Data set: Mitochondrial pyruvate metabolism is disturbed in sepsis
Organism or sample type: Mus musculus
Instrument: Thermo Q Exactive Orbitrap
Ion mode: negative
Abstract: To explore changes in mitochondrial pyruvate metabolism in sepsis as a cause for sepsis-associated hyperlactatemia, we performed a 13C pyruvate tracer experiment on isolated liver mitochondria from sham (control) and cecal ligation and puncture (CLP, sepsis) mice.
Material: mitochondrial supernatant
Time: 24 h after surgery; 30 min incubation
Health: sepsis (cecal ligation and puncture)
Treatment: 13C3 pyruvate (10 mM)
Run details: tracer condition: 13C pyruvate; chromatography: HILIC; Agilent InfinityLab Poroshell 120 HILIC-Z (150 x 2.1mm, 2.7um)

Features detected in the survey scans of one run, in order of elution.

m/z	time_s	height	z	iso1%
75.009	2028	1.2e6	-	-
471.380	2028	4.3e5	-	-
215.073	2029	4.4e5	-	-
147.030	2029	4.1e5	-	-
818.579	2029	3.2e6	-	-
764.523	2029	1.5e6	-	-
763.509	2029	1.4e6	-	-
867.592	2030	5.1e5	1	29
75.009	2030	1.2e6	-	-
738.506	2032	1.7e6	-	-
866.585	2032	8.1e5	-	-
627.499	2032	6.6e5	1	50
514.459	2032	6.2e5	1	36
739.510	2033	7.5e5	-	-
741.526	2033	7.4e5	-	-
453.369	2035	4.8e5	1	31
408.347	2035	4.2e5	1	35
147.030	2036	4.0e5	-	-
542.453	2036	6.3e5	-	-
528.474	2037	3.0e6	-	-
765.525	2037	7.9e5	-	-
468.453	2037	7.9e5	-	-
75.009	2037	1.4e6	-	-
843.591	2038	3.3e5	-	-
529.478	2039	9.6e5	-	-
556.470	2040	4.8e5	-	-
594.485	2042	8.3e5	1	39
115.921	2043	1.2e7	-	-
147.030	2043	4.7e5	-	-
226.144	2048	7.6e6	-	-
204.087	2048	6.1e5	-	-
147.030	2049	4.9e5	-	-
141.017	2054	1.2e7	-	-
554.446	2054	3.2e5	-	-
578.490	2054	3.1e6	1	36
147.030	2055	4.4e5	-	-
244.154	2055	3.7e5	-	-
123.012	2055	6.7e5	-	-
141.019	2055	6.3e5	-	-
145.087	2055	5.5e5	-	-
202.108	2057	6.8e5	-	-
174.113	2058	5.1e5	-	-
188.093	2058	3.9e5	-	-
173.082	2059	3.9e5	-	-
145.014	2059	3.4e5	-	-
240.123	2059	3.3e5	-	-
147.030	2059	5.6e5	-	-
212.070	2059	5.2e5	-	-
186.077	2062	3.3e5	-	-
263.006	2062	3.2e5	-	-
130.944	2062	8.9e6	-	-
103.040	2063	3.4e6	-	-
96.960	2064	8.4e5	-	-
117.056	2065	8.4e5	-	-
169.017	2066	1.4e6	-	-
129.019	2066	7.2e5	-	-
171.066	2066	4.9e5	-	-
99.009	2066	9.8e5	-	-
108.996	2067	1.8e6	-	-
94.981	2067	6.0e5	-	-
116.928	2069	4.7e6	-	-
302.232	2069	4.9e5	-	-
186.973	2069	3.7e5	-	-
176.983	2069	3.2e5	-	-
172.958	2070	4.3e5	-	-
99.006	2071	1.3e6	-	-
308.146	2071	4.7e5	-	-
208.950	2071	3.2e5	-	-
318.227	2072	5.4e5	-	-
113.022	2073	3.8e6	1	4
246.980	2073	8.3e5	-	-
166.994	2073	5.3e5	-	-
143.991	2073	4.7e5	-	-
204.970	2073	4.2e5	-	-
221.001	2073	3.6e5	-	-
181.009	2074	2.4e6	1	6
169.012	2074	8.1e5	-	-
240.121	2074	3.4e5	-	-
185.043	2074	1.1e6	-	-
248.996	2074	1.1e6	-	-
235.017	2074	8.3e5	-	-
116.972	2074	7.6e5	-	-
171.027	2074	4.5e5	-	-
275.009	2074	4.3e5	-	-
288.988	2074	4.0e5	-	-
212.080	2074	3.5e5	-	-
195.025	2074	3.4e5	-	-
127.001	2075	1.1e7	-	-
277.027	2075	1.6e6	-	-
303.003	2075	1.3e6	-	-
251.050	2075	1.2e6	-	-
112.986	2075	9.7e5	-	-
317.019	2075	8.2e5	-	-
183.027	2075	5.8e5	-	-
157.012	2075	5.3e5	-	-
155.033	2075	4.5e5	-	-
264.015	2075	3.6e5	-	-
443.012	2076	3.7e5	-	-
209.004	2076	2.7e6	-	-
210.999	2076	5.7e5	-	-
